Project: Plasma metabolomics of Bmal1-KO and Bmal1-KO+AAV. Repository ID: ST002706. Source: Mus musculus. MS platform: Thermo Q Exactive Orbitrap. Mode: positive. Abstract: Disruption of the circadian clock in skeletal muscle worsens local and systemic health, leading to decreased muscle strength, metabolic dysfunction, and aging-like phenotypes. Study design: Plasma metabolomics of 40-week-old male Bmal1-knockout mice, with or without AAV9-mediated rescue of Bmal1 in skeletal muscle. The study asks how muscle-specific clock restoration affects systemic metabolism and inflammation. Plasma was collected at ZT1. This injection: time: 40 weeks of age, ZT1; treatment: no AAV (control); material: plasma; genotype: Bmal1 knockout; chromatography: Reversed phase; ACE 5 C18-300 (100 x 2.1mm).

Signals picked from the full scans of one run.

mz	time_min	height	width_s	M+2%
568.892	0.68	1.2e5	2	-
794.811	0.68	2.1e5	1	-
642.862	0.68	1.6e5	2	-
812.830	0.68	1.5e5	2	-
608.868	0.68	1.3e5	2	-
92.981	0.68	1.2e5	3	-
906.824	0.69	5.5e5	2	-
990.785	0.69	3.3e5	2	-
752.833	0.69	2.9e5	1	-
974.812	0.69	2.7e5	2	-
726.823	0.69	2.6e5	1	-
710.850	0.69	2.5e5	2	-
742.796	0.69	1.2e5	1	-
700.815	0.69	1.2e5	1	-
862.798	0.69	1.1e5	1	-
846.825	0.69	1.1e5	2	-
82.027	0.69	1.1e5	6	-
956.793	0.69	1.0e5	1	-
802.796	0.69	8.5e5	2	18
922.798	0.69	6.6e5	2	13
870.784	0.69	5.9e5	2	15
141.088	0.69	4.9e5	5	-
684.843	0.69	4.1e5	1	-
938.771	0.69	3.3e5	1	24
129.052	0.69	3.2e5	37	-
239.161	0.69	3.1e5	6	-
818.772	0.69	2.8e5	2	-
744.842	0.69	2.6e5	2	-
185.041	0.69	2.2e5	5	-
658.836	0.69	1.9e5	1	-
616.855	0.69	1.6e5	2	-
836.793	0.69	1.2e5	1	-
193.119	0.69	1.2e5	6	-
410.847	0.69	6.2e5	1	-
192.909	0.69	4.3e5	2	-
342.860	0.69	3.7e5	1	-
896.793	0.69	2.3e5	1	-
964.779	0.69	1.7e5	1	-
151.072	0.69	1.6e5	5	-
413.265	0.69	1.5e5	5	-
393.081	0.69	1.4e5	5	-
155.067	0.69	1.4e5	5	-
954.746	0.69	1.2e5	1	-
624.845	0.70	8.0e5	1	-
708.806	0.70	7.8e5	1	39
692.831	0.70	7.8e5	1	32
478.835	0.70	7.3e5	1	-
760.818	0.70	5.9e5	1	-
776.794	0.70	5.8e5	1	-
844.781	0.70	4.1e5	1	-
828.806	0.70	4.0e5	1	-
750.786	0.70	3.8e5	2	-
912.767	0.70	2.4e5	1	-
860.754	0.70	2.2e5	1	-
160.968	0.70	2.1e5	3	-
886.758	0.70	2.0e5	2	-
980.755	0.70	1.5e5	1	-
180.903	0.70	1.1e5	2	-
556.858	0.70	9.7e5	1	-
572.832	0.70	8.8e5	1	-
640.819	0.70	7.3e5	1	-
520.818	0.70	5.8e5	1	-
614.812	0.70	4.8e5	2	-
490.868	0.70	4.6e5	1	-
506.842	0.70	4.5e5	1	-
588.806	0.70	4.3e5	1	-
454.829	0.70	4.2e5	1	-
656.793	0.70	4.0e5	1	-
682.799	0.70	3.8e5	1	67
724.781	0.70	3.7e5	1	-
574.830	0.70	3.6e5	1	-
766.765	0.70	3.3e5	1	-
558.856	0.70	3.0e5	1	-
626.842	0.70	2.6e5	1	-
642.816	0.70	2.5e5	1	-
522.816	0.70	2.2e5	1	-
590.804	0.70	2.1e5	1	-
834.751	0.70	2.1e5	1	-
658.790	0.70	1.8e5	1	-
164.929	0.70	1.8e5	1	-
902.737	0.70	1.7e5	1	-
452.831	0.70	9.3e5	1	-
494.816	0.70	7.6e5	1	-
562.803	0.70	6.7e5	1	-
496.813	0.70	6.1e5	1	-
546.825	0.70	6.0e5	2	-
316.857	0.70	5.2e5	2	-
386.841	0.70	5.0e5	1	-
480.838	0.70	4.9e5	1	-
564.800	0.70	4.6e5	1	-
630.790	0.70	4.6e5	1	-
286.906	0.70	4.3e5	1	-
698.778	0.70	4.2e5	1	-
548.826	0.70	3.8e5	1	-
578.777	0.70	3.5e5	1	-
604.784	0.70	3.2e5	1	-
616.812	0.70	3.0e5	1	-
690.745	0.70	3.0e5	1	-
672.773	0.70	2.8e5	1	-
646.765	0.70	2.8e5	1	-
632.787	0.70	2.8e5	1	-
606.784	0.70	2.7e5	1	-
580.775	0.70	2.5e5	1	-
688.749	0.70	2.5e5	1	-
674.769	0.70	2.3e5	1	-
756.737	0.70	2.2e5	1	-
648.760	0.70	1.6e5	1	-
412.851	0.71	8.9e5	1	-
344.865	0.71	8.0e5	1	-
442.803	0.71	7.9e5	1	-
444.800	0.71	6.5e5	1	-
468.811	0.71	6.2e5	1	-
470.810	0.71	5.0e5	1	-
302.880	0.71	4.9e5	1	-
554.772	0.71	4.8e5	1	-
252.865	0.71	4.7e5	2	-
552.774	0.71	4.6e5	1	-
236.890	0.71	4.3e5	2	-
536.798	0.71	4.0e5	1	-
538.797	0.71	4.0e5	1	-
510.790	0.71	3.7e5	1	-
622.758	0.71	3.6e5	1	-
620.760	0.71	3.4e5	1	-
512.787	0.71	3.3e5	1	-
570.745	0.71	2.9e5	1	-
596.754	0.71	2.8e5	1	-
680.716	0.71	2.4e5	1	-
318.854	0.71	2.4e5	2	-
594.755	0.71	2.3e5	1	-
638.732	0.71	2.3e5	1	-
696.692	0.71	2.3e5	1	-
664.740	0.71	2.3e5	1	-
748.702	0.71	2.1e5	1	-
678.719	0.71	1.9e5	1	-
556.770	0.71	1.9e5	1	-
706.721	0.71	1.9e5	1	-
636.735	0.71	1.8e5	1	-
414.848	0.71	1.6e5	1	-
472.807	0.71	1.6e5	1	-
614.729	0.71	1.6e5	1	-
346.861	0.71	1.2e5	1	-
136.073	0.71	1.2e5	6	-
540.795	0.71	1.0e5	1	-
400.826	0.71	9.6e5	1	-
374.815	0.71	9.0e5	2	-
402.823	0.71	8.6e5	2	-
276.878	0.71	7.6e5	1	-
486.784	0.71	6.6e5	1	-
376.812	0.71	6.5e5	2	-
484.787	0.71	6.1e5	1	-
420.794	0.71	5.7e5	1	-
544.742	0.71	5.0e5	1	-
150.932	0.71	4.6e5	2	-
458.781	0.71	4.5e5	2	-
502.758	0.71	4.2e5	2	-
542.745	0.71	4.0e5	1	-
500.761	0.71	3.7e5	2	-
528.767	0.71	3.6e5	1	-
560.716	0.71	3.5e5	2	-
518.737	0.71	3.5e5	2	-
612.729	0.71	3.4e5	1	-
526.769	0.71	3.0e5	1	-
586.723	0.71	2.9e5	1	-
568.748	0.71	2.9e5	1	-
628.704	0.71	2.8e5	1	-
404.820	0.71	2.7e5	1	-
546.740	0.71	2.7e5	1	-
488.782	0.71	2.4e5	1	-
516.739	0.71	2.4e5	1	-
670.687	0.71	2.4e5	1	-
610.731	0.71	2.3e5	1	-
654.710	0.71	2.3e5	1	-
644.679	0.71	2.2e5	1	-
504.756	0.71	2.0e5	1	-
626.706	0.71	1.7e5	1	-
770.626	0.71	1.7e5	1	-
702.638	0.71	1.7e5	1	-
630.703	0.71	1.6e5	1	-
712.669	0.71	1.6e5	1	-
754.650	0.71	1.6e5	1	-
744.621	0.71	1.5e5	1	-
688.658	0.71	1.4e5	1	-
588.722	0.71	1.3e5	1	-
572.743	0.71	1.3e5	1	-
278.874	0.71	1.3e5	1	-
434.771	0.71	8.6e5	2	-
332.839	0.71	7.4e5	2	-
432.774	0.71	7.4e5	2	-
476.756	0.71	6.5e5	2	-
334.836	0.71	6.2e5	2	-
164.909	0.71	6.2e5	2	-
474.758	0.71	5.2e5	2	-
460.779	0.71	5.0e5	1	-
478.753	0.71	3.8e5	2	-
436.768	0.71	3.4e5	2	-
602.700	0.71	3.1e5	1	-
618.674	0.71	2.9e5	1	-
576.693	0.71	2.7e5	2	-
558.720	0.71	2.6e5	1	-
166.906	0.71	2.5e5	2	-
620.672	0.71	2.3e5	1	-
634.650	0.71	2.3e5	1	-
336.833	0.71	2.2e5	2	-
604.699	0.71	2.0e5	1	-
562.714	0.71	2.0e5	2	-
584.726	0.71	2.0e5	1	-
686.662	0.71	1.9e5	1	-
660.657	0.71	1.9e5	1	-
718.617	0.71	1.8e5	1	-
662.656	0.71	1.6e5	1	-
574.695	0.71	1.5e5	1	-
538.707	0.71	1.1e5	1	-
804.572	0.71	1.1e5	1	-
746.616	0.71	1.1e5	1	-
266.849	0.72	7.3e5	2	-
392.793	0.72	6.8e5	2	-
308.825	0.72	5.9e5	2	-
210.887	0.72	5.8e5	2	-
390.796	0.72	5.4e5	1	-
450.748	0.72	5.3e5	2	-
534.714	0.72	4.5e5	2	-
264.853	0.72	4.3e5	2	-
322.810	0.72	3.4e5	2	-
494.727	0.72	3.2e5	2	-
452.746	0.72	2.9e5	2	-
592.670	0.72	2.5e5	2	-
676.633	0.72	2.3e5	1	-
578.692	0.72	2.0e5	1	-
600.704	0.72	1.9e5	1	-
520.735	0.72	1.6e5	1	-
734.592	0.72	1.6e5	1	-
636.649	0.72	1.6e5	1	-
616.676	0.72	1.5e5	1	-
528.677	0.72	1.3e5	1	-
760.596	0.72	1.3e5	1	-
720.610	0.72	1.2e5	1	-
736.586	0.72	1.2e5	1	-
778.568	0.72	1.2e5	1	-
762.592	0.72	1.1e5	1	-
820.548	0.72	1.1e5	1	-
340.781	0.72	9.7e5	2	-
364.787	0.72	9.0e5	2	-
422.745	0.72	8.3e5	2	-
284.820	0.72	7.3e5	2	-
426.739	0.72	7.2e5	1	-
482.701	0.72	6.5e5	2	-
410.765	0.72	6.5e5	2	-
466.726	0.72	6.2e5	2	-
492.730	0.72	5.4e5	2	-
382.761	0.72	5.4e5	2	-
193.035	0.72	4.9e5	1	-
550.688	0.72	4.8e5	2	-
464.729	0.72	4.7e5	2	-
468.724	0.72	4.3e5	2	-
352.807	0.72	4.1e5	2	-
448.750	0.72	4.1e5	2	-
508.706	0.72	3.9e5	2	-
608.646	0.72	3.9e5	2	-
524.684	0.72	3.8e5	2	-
490.732	0.72	3.8e5	2	-
268.845	0.72	3.5e5	2	-
552.685	0.72	3.4e5	2	-
536.711	0.72	3.4e5	1	-
566.663	0.72	3.3e5	1	-
384.760	0.72	3.0e5	2	-
626.619	0.72	2.9e5	1	-
594.669	0.72	2.7e5	2	-
510.703	0.72	2.6e5	1	-
532.716	0.72	2.6e5	2	-
610.644	0.72	2.5e5	1	-
177.061	0.72	2.5e5	1	-
624.620	0.72	2.5e5	1	-
650.627	0.72	2.4e5	1	-
428.736	0.72	2.4e5	1	-
668.601	0.72	2.2e5	1	-
726.559	0.72	2.1e5	1	-
684.576	0.72	2.0e5	1	-
678.631	0.72	2.0e5	1	-
568.661	0.72	2.0e5	2	-
544.653	0.72	2.0e5	1	-
538.661	0.72	1.9e5	1	-
310.823	0.72	1.8e5	2	-
752.563	0.72	1.8e5	1	-
486.694	0.72	1.8e5	1	-
652.624	0.72	1.8e5	1	-
590.673	0.72	1.7e5	1	-
694.606	0.72	1.7e5	1	-
794.543	0.72	1.7e5	1	-
470.721	0.72	1.6e5	1	-
564.666	0.72	1.5e5	1	-
692.609	0.72	1.5e5	1	-
710.581	0.72	1.5e5	1	-
502.670	0.72	1.4e5	1	-
724.561	0.72	1.3e5	1	-
628.617	0.72	1.3e5	1	-
612.640	0.72	1.1e5	1	-
754.556	0.72	1.1e5	1	-
786.602	0.72	1.0e5	1	-
306.828	0.72	7.8e5	2	-
338.784	0.72	7.6e5	2	-
440.717	0.72	6.8e5	2	-
342.778	0.72	5.7e5	2	-
358.752	0.72	4.9e5	2	-
324.807	0.72	4.8e5	2	-
380.761	0.72	4.2e5	2	-
368.781	0.72	4.0e5	2	-
540.659	0.72	3.7e5	2	-
526.682	0.72	3.0e5	1	-
600.615	0.72	2.9e5	2	-
180.882	0.72	2.7e5	2	-
558.631	0.72	2.4e5	1	-
506.708	0.72	2.3e5	2	-
496.678	0.72	2.2e5	1	-
548.690	0.72	2.1e5	2	-
522.686	0.72	2.0e5	1	-
434.684	0.72	2.0e5	2	-
666.604	0.72	2.0e5	1	-
640.597	0.72	1.8e5	1	-
460.691	0.72	1.6e5	2	-
135.977	0.72	1.6e5	1	-
606.648	0.72	1.6e5	1	-
656.574	0.72	1.6e5	1	-
444.712	0.72	1.5e5	1	-
518.649	0.72	1.4e5	1	-
560.627	0.72	1.4e5	1	-
700.552	0.72	1.3e5	1	-
810.520	0.72	1.3e5	1	-
586.635	0.72	1.3e5	1	-
742.533	0.72	1.2e5	1	-
768.535	0.72	1.1e5	1	-
800.491	0.72	1.1e5	1	-
191.076	0.73	7.4e5	1	-
300.794	0.73	5.6e5	2	-
100.917	0.73	5.3e5	3	-
314.770	0.73	4.9e5	1	-
258.809	0.73	4.8e5	2	-
312.772	0.73	4.5e5	1	-
484.698	0.73	4.4e5	2	-
438.720	0.73	4.4e5	2	-
442.715	0.73	4.1e5	1	-
284.001	0.73	3.7e5	1	-
480.703	0.73	3.6e5	2	-
500.673	0.73	3.3e5	1	-
120.003	0.73	3.3e5	1	-
542.656	0.73	3.3e5	2	-
370.732	0.73	3.1e5	1	-
582.641	0.73	2.6e5	1	-
233.986	0.73	2.5e5	1	-
556.634	0.73	2.4e5	2	-
584.639	0.73	2.4e5	1	-
299.975	0.73	2.4e5	1	-
642.595	0.73	2.3e5	1	-
336.014	0.73	2.2e5	1	-
476.665	0.73	2.2e5	1	-
682.579	0.73	1.7e5	1	-
412.760	0.73	1.6e5	2	-
182.880	0.73	1.6e5	1	-
360.749	0.73	1.5e5	1	-
192.998	0.73	1.2e5	2	-
84.912	0.73	1.1e5	2	-
221.065	0.73	9.6e5	1	-
414.713	0.73	9.4e5	2	-
398.739	0.73	8.6e5	2	-
356.755	0.73	8.5e5	2	-
201.933	0.73	8.3e5	2	-
213.074	0.73	7.9e5	1	-
416.710	0.73	6.3e5	2	-
400.736	0.73	5.9e5	2	-
354.758	0.73	5.6e5	2	-
412.716	0.73	5.5e5	2	-
396.742	0.73	5.4e5	2	-
456.697	0.73	5.3e5	2	-
430.688	0.73	5.2e5	1	-
472.672	0.73	5.1e5	2	-
474.669	0.73	4.8e5	2	-
372.729	0.73	4.6e5	1	-
458.694	0.73	4.4e5	2	-
432.685	0.73	4.2e5	1	-
498.675	0.73	3.9e5	1	-
428.691	0.73	3.6e5	1	-
237.039	0.73	3.6e5	1	-
490.643	0.73	3.2e5	1	-
374.727	0.73	2.9e5	1	-
454.699	0.73	2.8e5	2	-
514.655	0.73	2.8e5	1	-
516.652	0.73	2.5e5	1	-
598.617	0.73	2.4e5	1	-
470.675	0.73	2.4e5	1	-
418.707	0.73	2.4e5	1	-
616.589	0.73	2.3e5	1	-
316.768	0.73	2.2e5	1	-
402.733	0.73	2.0e5	2	-
572.611	0.73	1.9e5	1	-
632.565	0.73	1.9e5	1	-
151.951	0.73	1.8e5	1	-
674.546	0.73	1.7e5	1	-
486.650	0.73	1.6e5	1	-
630.566	0.73	1.5e5	1	-
344.775	0.73	1.5e5	2	-
512.656	0.73	1.5e5	1	-
